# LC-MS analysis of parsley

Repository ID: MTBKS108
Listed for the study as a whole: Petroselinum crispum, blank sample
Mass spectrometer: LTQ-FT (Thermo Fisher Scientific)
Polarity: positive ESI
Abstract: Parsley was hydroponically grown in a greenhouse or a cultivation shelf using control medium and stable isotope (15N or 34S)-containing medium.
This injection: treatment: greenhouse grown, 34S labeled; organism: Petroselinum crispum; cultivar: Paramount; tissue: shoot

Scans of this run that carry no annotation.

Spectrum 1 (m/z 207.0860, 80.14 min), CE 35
68.9960 : 4%
82.9834 : 6%
88.9970 : 24%
98.8587 : 3%
106.9422 : 1%
110.9415 : 8%
119.1047 : 3%
120.9300 : 3%
128.8995 : 32%
133.0318 : 46%
137.0679 : 2%
145.0586 : 28%
146.9648 : 21%
148.9294 : 4%
151.1104 : 98%
160.9939 : 6%
162.9340 : 5%
165.1671 : 4%
171.0565 : 2%
175.1360 : 4%
176.0888 : 26%
177.0885 : 12%
178.9637 : 13%
189.0877 : 100%
191.0574 : 3%
191.9623 : 4%

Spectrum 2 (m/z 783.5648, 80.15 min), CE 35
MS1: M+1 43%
270.9416 : 8%
317.3880 : 8%
319.3635 : 11%
321.0349 : 27%
386.2828 : 13%
394.4523 : 7%
436.8823 : 10%
488.3118 : 7%
503.3354 : 100%
518.7059 : 9%
519.3754 : 15%
521.4472 : 23%
551.3755 : 9%
567.3203 : 11%
576.3605 : 8%
599.5580 : 7%
617.7321 : 9%
623.3544 : 15%
638.5179 : 12%
640.5212 : 9%
651.1806 : 43%
696.8803 : 24%
708.3772 : 8%
723.4385 : 26%
737.2595 : 11%
739.5289 : 11%
756.7167 : 7%
765.1545 : 37%

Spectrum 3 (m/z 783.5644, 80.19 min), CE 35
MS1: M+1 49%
232.9556 : 16%
238.9005 : 13%
240.8716 : 12%
271.2239 : 16%
313.0375 : 37%
329.1386 : 20%
353.3741 : 16%
365.2150 : 28%
366.0198 : 20%
405.3271 : 16%
408.3986 : 21%
410.3597 : 17%
417.4287 : 13%
425.2853 : 14%
453.0790 : 17%
459.4421 : 19%
481.5301 : 17%
503.4258 : 100%
521.5619 : 39%
547.3945 : 25%
615.1515 : 13%
617.3127 : 40%
619.4909 : 13%
621.3405 : 16%
650.8229 : 26%
651.4568 : 25%
747.1727 : 29%
765.4509 : 95%

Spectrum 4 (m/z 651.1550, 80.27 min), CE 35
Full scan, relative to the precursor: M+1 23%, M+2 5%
271.0117 : 100%
403.2115 : 2%
433.1319 : 4%
475.2283 : 2%
501.2880 : 1%
519.0752 : 70%
564.9195 : 5%
607.0414 : 1%
633.1982 : 1%

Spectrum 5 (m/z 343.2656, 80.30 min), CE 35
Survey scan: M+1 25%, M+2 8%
109.0994 : 1%
151.0760 : 3%
205.1269 : 1%
243.1597 : 2%
247.1610 : 1%
307.3453 : 3%
314.3138 : 3%
315.3907 : 1%
325.2092 : 100%

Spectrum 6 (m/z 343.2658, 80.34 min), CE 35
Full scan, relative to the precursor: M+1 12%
151.1418 : 2%
191.1003 : 1%
243.1622 : 2%
307.2788 : 3%
324.7234 : 15%
325.3313 : 100%

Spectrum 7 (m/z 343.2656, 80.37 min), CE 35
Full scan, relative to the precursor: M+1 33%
151.1458 : 1%
205.1946 : 1%
307.2872 : 3%
314.3575 : 3%
325.1906 : 100%

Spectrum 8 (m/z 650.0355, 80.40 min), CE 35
271.1139 : 42%
272.0531 : 53%
314.0717 : 17%
347.3964 : 20%
393.3801 : 20%
399.3620 : 36%
414.3425 : 17%
427.0763 : 18%
429.1282 : 42%
442.3278 : 26%
443.4940 : 20%
445.8939 : 29%
463.3633 : 34%
476.0488 : 21%
492.5190 : 29%
517.2986 : 18%
533.4586 : 44%
575.4739 : 22%
587.0974 : 22%
590.1201 : 63%
593.5261 : 42%
604.2409 : 43%
613.0546 : 17%
614.1724 : 32%
617.2938 : 50%
621.0253 : 23%
631.1723 : 100%
632.1720 : 76%

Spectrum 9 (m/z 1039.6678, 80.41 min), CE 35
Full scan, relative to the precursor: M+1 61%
308.1415 : 2%
309.1805 : 1%
502.4050 : 47%
520.3530 : 100%
533.6345 : 1%
534.3325 : 8%
635.6270 : 2%
703.2733 : 18%
707.3141 : 1%
923.5822 : 1%
959.5986 : 1%
980.4333 : 3%
1023.1133 : 1%

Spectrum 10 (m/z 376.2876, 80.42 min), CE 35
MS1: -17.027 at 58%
167.2149 : 9%
180.1409 : 15%
190.9151 : 9%
193.9282 : 5%
240.3053 : 5%
242.1835 : 4%
253.0330 : 13%
266.3159 : 7%
268.2610 : 11%
287.7083 : 14%
292.1367 : 4%
295.2598 : 10%
298.3172 : 14%
320.2898 : 6%
327.3661 : 24%
329.3415 : 7%
329.9998 : 8%
331.7104 : 8%
332.3397 : 5%
340.2197 : 12%
341.3371 : 20%
357.2474 : 45%
358.1887 : 100%
359.1335 : 25%

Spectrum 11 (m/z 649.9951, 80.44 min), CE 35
205.2352 : 13%
271.1376 : 98%
272.2623 : 14%
292.9529 : 10%
321.3150 : 10%
340.2122 : 11%
354.0802 : 15%
395.3906 : 20%
427.0988 : 14%
433.2305 : 8%
455.4020 : 9%
459.2537 : 11%
475.1062 : 20%
476.0661 : 9%
479.4413 : 17%
487.6899 : 19%
491.4398 : 10%
492.6871 : 11%
506.1377 : 18%
519.3713 : 10%
563.8884 : 16%
578.6545 : 16%
607.4295 : 8%
613.4791 : 91%
617.3597 : 8%
619.4046 : 10%
631.5322 : 100%
632.2290 : 56%

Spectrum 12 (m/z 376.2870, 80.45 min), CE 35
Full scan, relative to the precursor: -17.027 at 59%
151.1729 : 25%
169.0907 : 12%
171.2023 : 20%
175.7968 : 19%
187.9871 : 34%
240.2197 : 25%
247.2477 : 18%
255.1645 : 44%
260.1514 : 15%
267.7359 : 26%
268.9837 : 14%
269.8989 : 44%
275.3322 : 14%
304.2828 : 19%
311.3068 : 60%
312.9341 : 55%
320.3841 : 30%
326.8555 : 17%
328.4071 : 19%
333.1239 : 27%
335.2752 : 100%
344.3069 : 24%
346.1917 : 30%
348.2011 : 25%
357.7085 : 88%
358.6893 : 68%
362.1411 : 22%
367.1674 : 49%
